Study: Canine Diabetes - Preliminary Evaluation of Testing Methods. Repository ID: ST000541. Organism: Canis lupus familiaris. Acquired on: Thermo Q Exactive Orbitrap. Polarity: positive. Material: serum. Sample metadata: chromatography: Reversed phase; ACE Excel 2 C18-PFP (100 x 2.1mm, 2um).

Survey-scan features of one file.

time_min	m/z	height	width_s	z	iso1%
0.70	318.7725	7.4e5	1	-	-
0.70	330.7521	7.3e5	1	-	-
0.70	492.6483	7.1e5	1	-	-
0.70	548.6096	6.9e5	1	-	-
0.70	157.0735	6.1e5	1	-	-
0.70	390.7075	5.5e5	1	-	-
0.70	332.7495	5.4e5	1	-	-
0.70	446.6689	5.0e5	1	-	-
0.70	207.9714	5.0e5	1	-	-
0.70	158.0920	4.2e5	1	-	-
0.70	133.0968	4.0e5	1	-	-
0.70	448.6663	3.8e5	1	-	-
0.70	171.0163	3.7e5	1	-	-
0.70	237.9721	3.7e5	2	-	-
0.70	257.9982	3.6e5	1	-	-
0.70	255.0588	2.9e5	1	-	-
0.70	461.7750	2.8e5	1	-	-
0.70	401.8192	2.7e5	1	-	-
0.70	162.1598	2.1e5	1	-	-
0.70	323.8882	1.9e5	1	-	-
0.70	177.0242	1.2e6	2	-	-
0.70	227.9434	1.0e6	1	-	-
0.70	494.8413	9.9e5	1	-	-
0.70	285.9019	8.4e5	1	-	-
0.70	496.8390	7.2e5	1	-	-
0.70	492.8440	7.2e5	1	-	-
0.70	221.9878	6.7e5	1	-	-
0.70	380.9211	6.0e5	1	-	-
0.70	287.8990	5.7e5	1	-	-
0.70	70.0648	5.2e5	1	-	-
0.70	96.0678	5.2e5	1	-	-
0.70	322.9627	4.8e5	1	-	-
0.70	343.8605	4.7e5	1	-	-
0.70	345.8574	4.5e5	1	-	-
0.70	109.0759	4.0e5	1	-	-
0.70	229.9405	3.8e5	1	-	-
0.70	328.9974	3.5e5	1	-	-
0.70	424.8704	3.5e5	1	-	-
0.70	171.9810	2.9e5	1	-	-
0.70	172.0573	2.6e5	1	-	-
0.70	208.1053	2.5e5	1	-	-
0.70	242.8117	2.1e5	1	-	-
0.71	306.9567	1.1e6	1	-	-
0.71	308.9531	6.9e5	1	-	-
0.71	364.9151	6.3e5	1	-	-
0.71	250.9954	6.3e5	1	-	-
0.71	366.9124	5.8e5	1	-	-
0.71	408.0062	5.1e5	1	-	-
0.71	429.0611	4.5e5	1	-	-
0.71	184.0728	4.0e5	1	-	-
0.71	316.9847	3.8e5	1	-	-
0.71	184.1079	3.6e5	1	-	-
0.71	259.0271	3.4e5	2	-	-
0.71	422.8745	2.7e5	1	-	-
0.71	279.9448	2.6e5	1	-	-
0.71	334.9422	2.1e5	1	-	-
0.71	484.8253	1.7e5	1	-	-
0.71	350.0481	9.5e5	1	-	-
0.71	124.8971	9.0e5	1	-	-
0.71	126.8951	8.4e5	1	-	-
0.71	150.0755	6.7e5	2	-	-
0.71	338.0353	5.7e5	1	-	-
0.71	244.0786	5.3e5	2	-	-
0.71	371.1026	5.0e5	1	-	-
0.71	316.0544	4.1e5	1	-	-
0.71	499.0318	2.3e5	1	-	-
0.71	395.9933	2.2e5	1	-	-
0.71	95.0854	1.7e5	1	-	-
0.71	271.0769	6.3e5	1	-	-
0.71	214.0559	4.8e5	1	-	-
0.71	359.0905	4.5e5	1	-	-
0.71	337.1083	3.8e5	1	-	-
0.71	304.9602	3.0e5	1	-	-
0.71	134.0446	3.0e5	2	-	-
0.71	256.1021	2.1e5	1	-	-
0.72	129.0908	7.2e5	49	-	-
0.72	199.1686	2.0e5	2	-	-
0.72	101.0708	1.1e6	3	-	-
0.72	265.0686	6.9e5	2	-	-
0.72	114.5621	6.2e5	1	-	-
0.72	205.0674	5.7e5	2	-	-
0.72	157.1222	4.9e5	3	-	-
0.72	167.0213	2.9e5	1	-	-
0.72	141.1273	2.0e5	3	-	-
0.72	123.0800	1.8e5	1	-	-
0.72	115.0753	9.1e5	12	-	-
0.72	204.0857	5.7e5	2	-	-
0.72	342.1380	5.3e5	2	-	-
0.72	115.0387	4.8e5	3	-	-
0.72	349.1207	4.4e5	2	-	-
0.72	290.0745	3.9e5	2	2	18
0.72	206.1240	2.3e5	1	-	-
0.72	247.0591	2.2e5	2	-	-
0.73	171.0888	1.3e6	2	-	-
0.73	109.0283	9.5e5	2	-	-
0.73	96.0674	4.3e5	2	-	-
0.73	81.0443	3.0e5	1	-	-
0.73	168.0652	2.7e5	2	-	-
0.73	109.0758	2.6e5	2	-	-
0.73	81.0335	2.1e5	1	-	-
